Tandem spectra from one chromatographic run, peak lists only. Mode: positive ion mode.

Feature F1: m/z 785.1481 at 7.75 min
'184.0724','100' '185.0758','6' '785.1515','17'

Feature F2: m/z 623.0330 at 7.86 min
'274.9302','5' '289.9411','7' '331.9508','11'
'351.9503','8' '353.9514','5' '373.9580','7'
'393.9709','15' '395.9666','6' '413.9747','13'
'415.9694','11' '455.9929','18' '457.9726','10'
'475.9978','20' '477.8998','5' '477.9900','37'
'540.0074','85' '541.0071','12' '558.0211','29'
'559.0234','7' '620.0970','7' '621.0880','12'
'623.0330','100'

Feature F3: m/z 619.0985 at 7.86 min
'125.9890','9' '135.0031','9' '248.9786','7'
'287.9519','7' '289.9398','7' '290.9289','7'
'291.9363','7' '309.9343','8' '351.9522','8'
'353.9641','7' '393.9731','23' '395.9636','8'
'413.9308','8' '413.9709','14' '415.9698','20'
'455.9823','16' '457.9853','13' '475.9843','15'
'477.9877','28' '540.0092','100' '558.0169','28'
'619.1002','35'

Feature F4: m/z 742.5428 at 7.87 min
'120.9638','4' '125.0009','5' '135.0024','4'
'135.1141','3' '149.1368','3' '184.0298','5'
'184.0730','100' '185.0709','9' '200.9528','4'
'226.9516','3' '245.2326','3' '263.2368','3'
'265.2533','8' '266.2390','3' '299.0589','3'
'306.2801','6' '355.0666','4' '600.5107','4'
'601.5223','32' '602.5264','12' '603.5270','4'

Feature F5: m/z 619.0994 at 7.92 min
'125.9917','9' '269.9421','9' '274.9234','6'
'287.9538','5' '289.9438','6' '291.9377','7'
'292.9243','7' '311.9538','5' '331.9215','6'
'331.9595','12' '351.9582','11' '393.9767','19'
'411.9823','7' '413.9739','31' '414.9598','6'
'415.9786','12' '455.9900','33' '475.9922','16'
'477.9879','29' '539.8694','5' '540.0010','100'
'558.0163','24'

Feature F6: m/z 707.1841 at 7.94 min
'124.9998','5' '128.0132','4' '135.0018','5'
'184.0714','100' '185.0762','6' '186.0720','5'
'204.0947','3' '226.9528','4' '565.5380','8'
'565.5735','6' '588.8369','4' '609.3729','4'
'610.3730','5' '705.1508','3'

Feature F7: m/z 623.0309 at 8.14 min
'216.9233','7' '248.9843','8' '274.9341','9'
'331.9539','16' '373.9653','8' '393.9723','30'
'413.9707','12' '415.9697','16' '455.9832','13'
'475.9982','16' '477.9828','29' '478.9758','8'
'539.9309','10' '540.0038','100' '540.9780','8'
'541.0117','9' '557.9602','9' '558.0124','36'
'559.0051','8' '620.0915','47' '621.0996','48'
'623.0359','93'

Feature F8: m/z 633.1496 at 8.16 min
'223.0636','1' '224.0627','1' '225.0539','1'
'226.0435','1' '285.0032','1' '286.0123','1'
'287.0085','1' '299.0652','1' '300.0635','1'
'301.0601','1' '355.0677','1' '356.0706','1'
'357.0660','2' '358.0574','1' '361.0295','1'
'373.0941','1' '633.1481','100'

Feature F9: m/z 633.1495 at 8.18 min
'223.0631','2' '224.0611','1' '225.0535','1'
'226.0457','1' '227.0435','1' '285.0086','1'
'286.0097','1' '287.0072','1' '299.0624','1'
'300.0641','1' '301.0588','2' '302.0578','1'
'355.0680','1' '356.0729','1' '357.0655','3'
'358.0667','1' '361.0235','1' '633.1486','100'

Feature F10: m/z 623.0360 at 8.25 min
'216.9242','7' '269.9320','8' '274.9394','7'
'287.9499','8' '289.9429','7' '331.9513','13'
'353.9573','11' '373.9616','9' '393.9657','34'
'413.9748','21' '415.9680','16' '416.9607','7'
'455.9847','20' '457.9830','9' '475.9414','8'
'475.9920','25' '477.9917','38' '539.8951','7'
'540.0090','100' '540.9954','12' '558.0109','26'
'623.0331','73'

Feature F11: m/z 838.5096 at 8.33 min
'146.9776','35' '184.0276','12' '184.0732','100'
'185.0744','15' '226.9572','10' '430.9083','6'
'575.4737','8' '575.5164','9' '577.5220','6'
'597.4852','28' '598.5016','6' '652.5927','8'
'653.6003','9' '654.5554','6' '721.4687','36'
'722.4749','15' '778.6050','8' '780.4232','7'
'780.4683','10' '780.5590','48' '781.5571','31'
'782.5543','10'

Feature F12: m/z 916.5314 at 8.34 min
'146.9822','49' '164.9851','13' '184.0720','6'
'216.9206','6' '226.9553','7' '249.1512','5'
'264.2446','6' '507.3832','5' '575.5012','13'
'576.5209','6' '597.4882','38' '598.4874','14'
'599.5062','5' '721.4756','33' '722.4694','13'
'723.4442','8' '724.5067','5' '780.4149','5'
'780.5557','100' '781.4109','6' '781.5487','38'
'782.5385','10'

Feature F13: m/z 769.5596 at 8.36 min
'146.9753','5' '184.0725','100' '597.4814','4'
'598.4858','5' '627.4615','3' '627.5349','8'
'721.4808','7' '722.4702','4' '758.5604','10'
'759.5713','6' '767.1198','3'

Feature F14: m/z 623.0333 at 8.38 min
'204.9750','9' '269.9374','7' '274.9284','6'
'287.9505','6' '288.9357','6' '311.9391','7'
'329.9434','6' '331.9521','17' '351.9522','13'
'353.9588','9' '393.9646','27' '413.9753','32'
'415.9709','16' '436.9673','7' '455.9875','22'
'475.9919','23' '477.9937','39' '478.9729','7'
'540.0100','100' '541.0012','17' '558.0154','36'
'623.0295','82'

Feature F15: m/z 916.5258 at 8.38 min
'125.0935','6' '146.9814','55' '164.9913','6'
'227.0158','6' '263.2310','7' '502.2978','7'
'575.4872','11' '597.3375','6' '597.3892','6'
'597.4893','39' '598.4863','21' '599.4869','7'
'721.3729','7' '721.4698','55' '722.4869','19'
'780.4138','9' '780.5503','100' '781.5493','42'
'782.5009','7' '782.5703','11' '783.5513','6'
'868.5186','6'

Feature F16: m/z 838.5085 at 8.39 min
'146.9808','82' '164.9917','7' '184.0724','100'
'185.0753','20' '216.9208','7' '226.9471','15'
'430.9101','8' '575.4719','7' '575.5124','20'
'576.5133','6' '597.4774','41' '598.4724','21'
'599.4821','6' '652.5814','7' '721.4741','38'
'722.4776','16' '723.4832','7' '779.6146','14'
'780.5466','57' '781.5357','27' '782.5378','8'
'838.5170','7'

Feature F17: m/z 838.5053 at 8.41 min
'146.9814','48' '184.0723','100' '185.0798','8'
'226.9527','10' '465.2282','8' '575.5034','6'
'576.5041','9' '597.4366','7' '597.4811','43'
'598.4047','6' '598.4531','6' '598.4910','16'
'653.6057','9' '654.6394','6' '721.4716','29'
'722.4740','15' '776.5885','5' '777.6017','7'
'780.5520','34' '781.5604','18' '836.6262','7'
'838.5122','6'

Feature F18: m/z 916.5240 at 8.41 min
'146.9814','69' '149.1264','7' '184.0710','13'
'310.9302','7' '465.2331','6' '575.4938','20'
'576.4434','5' '576.4992','7' '597.3837','7'
'597.4863','51' '598.4877','25' '721.4874','29'
'722.3842','10' '722.4437','16' '722.4772','24'
'723.5258','6' '780.5390','100' '781.4434','8'
'781.5309','23' '781.5716','36' '782.5622','12'
'783.5977','6'

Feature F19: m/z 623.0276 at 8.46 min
'226.9501','7' '267.9365','6' '289.9461','10'
'301.1424','7' '329.9413','6' '331.9523','7'
'351.9621','8' '353.9569','6' '354.9446','6'
'373.9683','7' '393.9686','22' '413.9774','14'
'415.9629','13' '455.9916','23' '457.9649','7'
'457.9962','6' '475.9854','14' '477.9885','41'
'540.0075','100' '541.0123','15' '558.0137','29'
'623.0305','68'

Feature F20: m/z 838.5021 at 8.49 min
'146.9804','59' '184.0738','100' '185.0767','10'
'226.9527','10' '575.4887','12' '576.4729','6'
'597.4530','17' '597.4858','20' '598.4954','12'
'653.5399','7' '655.6237','6' '721.3828','6'
'721.4751','28' '722.4253','5' '722.4639','6'
'779.6240','5' '780.5538','47' '781.5471','22'
'782.5522','8' '783.5602','7' '835.5621','6'
'836.6578','5'

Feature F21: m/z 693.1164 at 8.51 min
'158.9639','2' '184.0386','2' '184.0734','4'
'184.8876','2' '216.9254','4' '216.9580','2'
'226.9519','5' '294.8919','2' '311.2894','2'
'340.1691','2' '350.9565','2' '352.8911','2'
'361.0336','2' '420.9966','3' '475.9866','2'
'690.1116','2' '691.1391','2' '693.1200','100'

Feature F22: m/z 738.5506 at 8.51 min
'120.9627','4' '123.1217','3' '131.0869','3'
'146.9862','3' '164.0068','7' '176.0614','3'
'184.0710','47' '185.0758','5' '200.9519','6'
'203.0569','3' '216.9214','3' '226.9522','7'
'270.9695','5' '362.9339','3' '415.1995','3'
'484.3253','3' '494.3014','3' '575.5225','3'
'577.5193','5' '601.4573','3' '697.4890','4'
'738.5449','100'

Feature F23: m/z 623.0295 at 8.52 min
'125.9914','7' '216.9242','9' '227.9239','8'
'269.9335','7' '288.9308','7' '289.9412','11'
'290.9323','10' '331.9570','14' '351.9666','11'
'393.9629','15' '413.9788','14' '415.9702','12'
'416.9712','10' '455.9785','19' '475.9963','26'
'477.9753','44' '478.9870','7' '496.0015','8'
'540.0033','100' '541.0032','10' '558.0159','40'
'623.0361','87'

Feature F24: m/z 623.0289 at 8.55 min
'246.9259','8' '248.9841','11' '291.9369','9'
'311.9500','9' '331.9498','16' '351.9548','17'
'391.9730','9' '393.9444','12' '393.9750','24'
'413.9564','16' '413.9791','15' '415.9721','28'
'455.9868','30' '457.9653','12' '475.9838','27'
'477.9863','35' '520.0137','7' '540.0068','73'
'541.0010','16' '557.9283','8' '558.0195','42'
'623.0330','100'

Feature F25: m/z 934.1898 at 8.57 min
'146.9795','12' '170.1611','2' '184.0723','4'
'226.9550','4' '286.9836','5' '326.9084','3'
'396.2224','3' '441.3391','2' '456.8404','3'
'466.9134','2' '597.4963','3' '721.4263','5'
'722.4813','5' '747.4717','5' '780.5562','4'
'780.5956','3' '782.5571','3' '789.5168','3'
'806.5892','3' '807.5632','3' '932.5097','3'
'934.1849','100'

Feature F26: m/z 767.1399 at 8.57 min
'120.9635','4' '146.9785','10' '164.0084','9'
'184.0718','100' '185.0718','5' '200.9468','3'
'203.1814','4' '226.9471','7' '341.3043','12'
'342.3139','4' '597.4375','5' '597.4943','4'
'598.4678','5' '603.5406','4' '625.5204','4'
'627.4557','4' '627.5376','26' '628.5402','11'
'721.4742','8' '765.5194','4' '765.5607','4'
'767.1287','20'

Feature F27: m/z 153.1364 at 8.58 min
'96.0780','10' '125.1070','11' '141.0434','4'
'153.1341','100'

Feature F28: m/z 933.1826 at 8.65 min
'135.0018','3' '146.9798','8' '165.0106','3'
'184.0725','8' '226.9501','3' '270.9717','5'
'326.0074','3' '345.9689','2' '357.0651','6'
'415.0347','3' '527.2848','3' '597.5001','3'
'625.5234','3' '721.4916','4' '740.7524','3'
'747.4949','3' '765.5677','3' '780.5456','3'
'780.6226','3' '806.5958','4' '820.4560','2'
'933.1846','100'

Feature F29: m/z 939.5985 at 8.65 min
'146.9800','17' '184.0627','6' '226.9445','6'
'361.0528','7' '556.8338','7' '562.8303','6'
'597.4733','10' '601.5187','9' '623.4345','6'
'623.5020','6' '721.4568','5' '747.4573','8'
'780.5574','11' '805.5728','8' '807.5955','5'
'935.0762','5' '935.1754','24' '936.0904','10'
'936.1786','23' '937.1851','34' '937.5917','8'
'939.6013','100'

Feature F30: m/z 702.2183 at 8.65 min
'167.0553','5' '184.0740','13' '223.0597','16'
'225.0399','7' '226.9532','8' '252.2677','13'
'264.2261','10' '264.2678','100' '265.2686','22'
'282.2642','8' '285.0117','12' '297.0804','4'
'299.0628','20' '300.0595','5' '301.0552','5'
'355.0689','17' '356.0584','6' '357.0689','5'
'359.0276','18' '373.0749','5' '520.5138','7'
'682.5685','6'

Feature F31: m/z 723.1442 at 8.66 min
'97.0646','9' '135.0040','15' '174.9386','11'
'184.0745','100' '185.0820','9' '200.9516','15'
'203.0568','17' '216.9212','12' '226.9423','15'
'233.9103','9' '244.9709','14' '247.0233','8'
'308.2982','8' '436.8810','8' '464.4223','8'
'542.4886','12' '578.5011','9' '578.5292','11'
'579.5048','19' '720.5125','9' '721.4926','11'

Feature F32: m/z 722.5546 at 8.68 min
'134.9955','3' '158.9627','3' '184.0394','3'
'184.0704','20' '198.8695','3' '200.9478','10'
'226.9519','6' '244.9660','6' '341.3044','3'
'380.9317','4' '393.9001','3' '578.4764','4'
'578.5235','6' '579.5112','6' '719.4257','3'
'722.5555','100'

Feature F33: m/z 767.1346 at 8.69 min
'120.9648','12' '124.9972','5' '146.9813','12'
'159.1155','5' '164.0072','17' '184.0712','92'
'185.0754','11' '200.9467','8' '216.9161','6'
'226.9530','7' '330.2809','5' '341.3031','14'
'597.4945','4' '603.5422','9' '625.5184','9'
'626.5104','6' '627.5320','27' '628.5498','16'
'707.1442','5' '708.1533','7' '723.5162','4'
'767.1390','100'

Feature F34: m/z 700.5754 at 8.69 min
'184.0736','18' '200.9580','5' '216.9246','6'
'223.0602','13' '226.9520','19' '252.2672','11'
'253.2683','4' '264.2660','100' '265.2731','32'
'282.2762','14' '285.0009','5' '299.0549','10'
'300.0517','4' '303.0238','4' '355.0676','18'
'356.0311','4' '356.0751','4' '359.0262','13'
'502.5059','5' '520.5135','5' '521.4987','4'
'682.5673','4'

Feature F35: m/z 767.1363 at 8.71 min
'120.9630','10' '146.9813','13' '149.1352','6'
'158.9648','5' '164.0032','21' '184.0721','100'
'226.9497','11' '341.3084','20' '441.2432','5'
'597.4524','7' '598.4417','5' '603.5213','9'
'604.5382','7' '625.5203','10' '626.5132','9'
'627.5384','23' '628.4952','6' '628.5336','15'
'707.1688','4' '708.1740','4' '723.5017','4'
'767.1306','49'

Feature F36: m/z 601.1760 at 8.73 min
'135.0001','4' '150.0463','3' '158.9647','5'
'167.0499','5' '190.9170','3' '200.9531','14'
'216.9033','2' '216.9187','3' '217.0132','2'
'218.9101','2' '257.2447','2' '299.0415','5'
'300.0643','4' '301.0594','6' '302.0225','3'
'327.2231','4' '357.0700','2' '358.0448','2'
'358.0748','3' '417.0418','3' '599.4781','2'
'601.1818','100'

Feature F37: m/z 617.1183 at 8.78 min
'134.9967','3' '184.8629','2' '184.8833','2'
'200.9566','1' '216.9248','2' '218.9210','3'
'223.0603','3' '225.0423','2' '226.0476','3'
'226.9483','3' '227.0500','1' '244.9787','1'
'281.0510','1' '289.9389','1' '299.0584','2'
'300.0609','6' '301.0580','4' '308.9415','1'
'356.0899','2' '358.0507','2' '393.9755','2'
'617.1185','100'

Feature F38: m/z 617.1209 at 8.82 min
'158.9653','5' '216.9245','15' '218.9005','4'
'218.9234','5' '225.0427','8' '225.8314','5'
'226.9560','6' '300.0748','5' '301.0692','6'
'355.0759','8' '492.2617','4' '617.1201','100'

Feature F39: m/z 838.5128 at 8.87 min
'167.0579','18' '184.0759','100' '226.9504','67'
'362.9314','26' '430.8062','18' '430.8999','37'
'430.9249','61' '498.8959','33' '505.0496','24'
'654.6435','18' '721.4635','40' '721.5066','25'
'722.4696','20' '777.6026','26' '780.4606','25'
'780.5486','98' '781.4472','19' '781.5563','48'
'782.5658','31' '835.6649','25' '836.5876','17'
'838.5063','29'

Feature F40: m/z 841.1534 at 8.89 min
'146.9811','20' '162.0478','5' '184.0711','18'
'200.9312','5' '200.9647','7' '216.9215','10'
'226.9527','16' '270.9825','6' '362.9060','8'
'430.9168','5' '465.2480','7' '576.5052','8'
'597.4342','5' '597.4844','17' '598.4802','11'
'721.4583','14' '780.5546','26' '781.4951','5'
'781.5427','12' '782.5057','5' '782.5579','6'
'841.1590','100'

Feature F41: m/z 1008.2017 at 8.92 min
'135.0017','3' '146.9824','12' '200.9504','5'
'216.9249','6' '221.0803','3' '226.9538','10'
'270.9777','7' '309.1585','3' '326.8675','3'
'396.9246','3' '488.8626','3' '566.8864','3'
'721.4863','5' '747.4698','4' '748.4890','6'
'780.5089','6' '780.5512','7' '781.5684','6'
'806.5477','7' '807.5594','3' '808.5911','6'
'1008.2115','100'

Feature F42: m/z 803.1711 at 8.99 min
'136.9962','5' '146.9810','4' '184.0729','29'
'211.0193','8' '285.0369','22' '286.0369','5'
'359.0035','8' '359.0540','56' '360.0582','21'
'361.0519','10' '433.0764','5' '467.1018','81'
'468.1010','40' '469.0998','19' '470.1077','4'
'541.1180','100' '542.0381','5' '542.1201','56'
'543.1165','34' '544.1141','13' '615.1464','7'
'617.1319','4'

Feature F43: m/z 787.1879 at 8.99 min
'184.0723','41' '783.1870','74' '784.1855','100'
'785.1857','74' '787.1862','11'

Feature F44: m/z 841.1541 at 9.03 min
'146.9820','4' '158.9609','3' '184.0737','5'
'200.9539','3' '216.9216','5' '226.9514','13'
'362.9184','4' '430.9154','3' '597.4810','5'
'598.4862','5' '721.4728','3' '722.4943','2'
'780.5208','5' '780.5673','6' '781.1344','2'
'781.1934','7' '781.5095','2' '781.5551','3'
'782.1498','3' '782.2026','5' '783.2045','3'
'841.1533','100'

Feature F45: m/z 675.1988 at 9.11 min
'158.9632','2' '169.0538','2' '176.0463','1'
'196.8612','2' '200.9511','23' '208.8942','1'
'216.9153','4' '218.9235','3' '226.0427','1'
'226.9443','4' '239.0959','3' '268.9440','3'
'284.9976','1' '304.1746','1' '336.9201','4'
'344.9795','1' '355.0766','1' '357.0733','3'
'361.0300','2' '373.0795','2' '404.9115','1'
'675.1947','100'

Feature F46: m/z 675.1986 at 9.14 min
'140.0702','2' '158.9585','2' '200.9102','2'
'200.9524','12' '216.9228','4' '218.9227','2'
'225.0276','1' '239.0947','2' '241.0945','2'
'299.0655','2' '300.0499','1' '301.0595','2'
'336.9283','2' '355.0755','2' '356.0644','3'
'357.0457','2' '357.0724','4' '360.0131','1'
'361.0323','1' '375.0761','2' '404.9067','1'
'675.1963','100'

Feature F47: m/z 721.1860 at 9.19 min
'135.0055','2' '167.0574','2' '184.0698','2'
'200.9499','4' '216.9233','2' '224.0649','2'
'237.0665','2' '238.0834','3' '239.0754','2'
'268.8528','1' '285.0182','2' '299.0574','1'
'301.0584','2' '355.0596','2' '356.0722','1'
'357.0558','3' '358.0717','2' '359.0207','2'
'360.0058','1' '361.0262','3' '542.4749','2'
'721.1852','100'

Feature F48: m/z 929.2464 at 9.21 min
'146.9755','2' '158.9601','2' '184.0762','1'
'206.9043','2' '216.9232','2' '218.9179','2'
'226.9514','5' '260.9468','2' '299.0529','2'
'313.2422','2' '332.8436','2' '360.0326','2'
'607.6240','2' '624.5092','2' '666.4910','4'
'686.3542','2' '725.5514','3' '726.5618','3'
'727.5583','2' '780.5249','1' '927.3031','2'
'929.2442','100'

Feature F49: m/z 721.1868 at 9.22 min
'139.0420','4' '146.9790','3' '175.9351','3'
'216.9285','7' '226.9508','4' '237.0757','8'
'238.0802','7' '242.9218','3' '255.1711','3'
'299.0591','4' '300.0596','7' '355.0676','4'
'356.9334','3' '357.0707','5' '359.0252','4'
'361.0295','5' '363.0222','3' '542.4557','3'
'666.4783','4' '719.4231','3' '721.1849','100'

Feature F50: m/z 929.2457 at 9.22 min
'143.1021','5' '147.1124','5' '148.1223','5'
'240.0963','9' '290.8484','5' '300.8944','6'
'342.0461','5' '355.0770','5' '459.0870','5'
'535.8659','5' '657.1938','5' '666.4711','7'
'725.5060','5' '929.2360','100'

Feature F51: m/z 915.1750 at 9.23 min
'117.0937','2' '146.9826','8' '226.9495','2'
'229.0924','2' '437.8695','2' '450.3028','2'
'597.4736','4' '721.4839','6' '780.4772','3'
'780.5573','5' '781.5345','4' '897.1958','2'
'901.2457','2' '915.1712','100'

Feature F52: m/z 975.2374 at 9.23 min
'146.9844','6' '200.9563','6' '225.0405','5'
'226.9526','13' '288.0823','5' '352.8873','6'
'430.9052','5' '915.1731','7' '975.2283','100'

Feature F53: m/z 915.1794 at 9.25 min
'146.9763','2' '216.9217','1' '226.9438','1'
'299.0618','1' '355.0580','1' '356.0719','2'
'359.0344','1' '415.0269','1' '420.0086','1'
'490.0539','1' '491.0548','1' '493.0758','1'
'575.5017','1' '576.5145','1' '597.4789','1'
'598.4984','1' '721.4729','1' '722.4968','1'
'780.5474','2' '781.1915','1' '781.5174','1'
'915.1760','100'

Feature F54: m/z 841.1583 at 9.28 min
'146.9839','2' '150.0462','2' '158.9695','1'
'216.9257','2' '223.0718','1' '226.9512','6'
'285.0021','2' '299.0605','2' '355.0661','2'
'361.0335','2' '362.9268','2' '396.9221','1'
'429.0936','2' '476.0102','2' '597.4980','2'
'725.5417','2' '780.5130','2' '780.5897','2'
'781.5533','2' '839.1454','2' '839.2308','3'
'841.1586','100'

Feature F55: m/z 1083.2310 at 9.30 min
'101.0719','4' '200.9498','5' '216.9148','4'
'218.9087','4' '226.9474','7' '270.9775','8'
'305.0049','4' '352.9065','4' '404.9064','6'
'406.9116','4' '422.0096','5' '536.8057','4'
'650.7358','4' '666.4925','7' '673.0491','4'
'721.4731','4' '781.5986','4' '1080.8829','4'
'1081.0322','5' '1081.1038','13' '1081.2264','100'
'1083.2299','78'

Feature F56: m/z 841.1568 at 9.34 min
'146.9743','3' '158.9603','4' '216.9163','3'
'218.9208','2' '226.9510','20' '243.9378','2'
'286.1684','2' '299.0632','3' '362.9305','6'
'368.8761','3' '400.8159','2' '421.9821','2'
'430.9107','4' '474.9812','2' '543.4657','2'
'597.4786','4' '636.5508','2' '721.4858','2'
'722.4378','2' '780.5770','3' '781.5598','3'
'841.1547','100'

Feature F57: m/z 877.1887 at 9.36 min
'136.9990','4' '211.0168','5' '285.0365','6'
'359.0542','36' '360.0511','9' '361.0544','4'
'433.0760','36' '434.0737','13' '435.0639','6'
'467.1001','36' '468.1011','14' '469.1017','10'
'541.1192','100' '542.1197','52' '543.1192','33'
'544.1157','10' '615.1433','12' '616.1403','7'
'617.1425','5'

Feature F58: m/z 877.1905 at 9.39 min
'200.9482','4' '211.0192','5' '285.0384','4'
'359.0534','30' '360.0572','7' '361.0433','7'
'433.0082','4' '433.0710','27' '434.0792','10'
'435.0727','10' '467.0976','33' '468.1027','17'
'469.0991','14' '541.0345','7' '541.1193','100'
'542.1205','46' '543.1201','28' '544.1062','6'
'544.1299','7' '615.1359','13' '616.1446','5'
'617.1447','7'

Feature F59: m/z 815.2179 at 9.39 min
'167.0549','43' '168.0613','16' '184.0728','36'
'225.0405','16' '226.9531','19' '239.0939','87'
'240.0954','22' '281.0534','16' '285.0071','37'
'299.0580','100' '300.0603','20' '301.0619','16'
'303.0221','20' '355.0670','94' '356.0730','32'
'357.0686','24' '359.0275','51' '360.0260','19'
'373.0847','22' '415.0319','20' '418.9871','17'
'560.5082','17'

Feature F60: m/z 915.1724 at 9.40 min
'146.9795','4' '226.9505','3' '312.0282','2'
'356.0693','3' '560.4221','2' '560.4984','3'
'597.4904','3' '721.4772','4' '723.5039','2'
'780.5224','4' '780.5547','4' '781.5098','3'
'781.5632','3' '855.2113','13' '856.2010','11'
'857.1387','4' '857.2068','8' '858.1760','4'
'858.2152','6' '859.1716','3' '859.2162','3'
'915.1810','100'

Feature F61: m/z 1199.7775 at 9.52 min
'158.9657','5' '216.9219','6' '218.9163','5'
'226.9511','10' '362.9317','4' '406.9588','4'
'462.8685','3' '488.8755','5' '590.8344','4'
'598.7867','4' '656.7975','4' '666.4523','5'
'725.5455','5' '862.7661','4' '1199.7845','100'

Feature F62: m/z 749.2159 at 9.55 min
'135.0000','1' '158.9599','1' '167.0550','1'
'216.9239','5' '223.0460','1' '226.9490','6'
'227.0406','1' '270.9731','2' '274.8738','1'
'299.0520','1' '301.0539','1' '355.0627','2'
'356.0674','3' '357.0659','1' '359.0272','3'
'360.0245','1' '361.0294','2' '362.0156','1'
'410.8619','1' '429.0797','1' '430.0779','2'
'749.2133','100'

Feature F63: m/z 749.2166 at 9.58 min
'134.9939','1' '158.9643','4' '184.0648','1'
'200.9504','5' '216.9229','11' '218.9213','3'
'226.9132','2' '226.9531','11' '239.1003','1'
'270.9398','2' '270.9777','4' '285.0058','1'
'294.9406','2' '299.0682','1' '352.8978','3'
'356.0841','2' '359.0063','1' '360.0291','1'
'361.0286','2' '362.9211','1' '431.0778','1'
'749.2165','100'

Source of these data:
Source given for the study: animalia
Instrument: maXis
Preparation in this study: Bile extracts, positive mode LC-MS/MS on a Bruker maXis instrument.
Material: bile
Method: positive mode LC-MS/MS, maXis
Title: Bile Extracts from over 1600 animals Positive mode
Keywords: Bile Acids, Animals, Bile Salts
Repository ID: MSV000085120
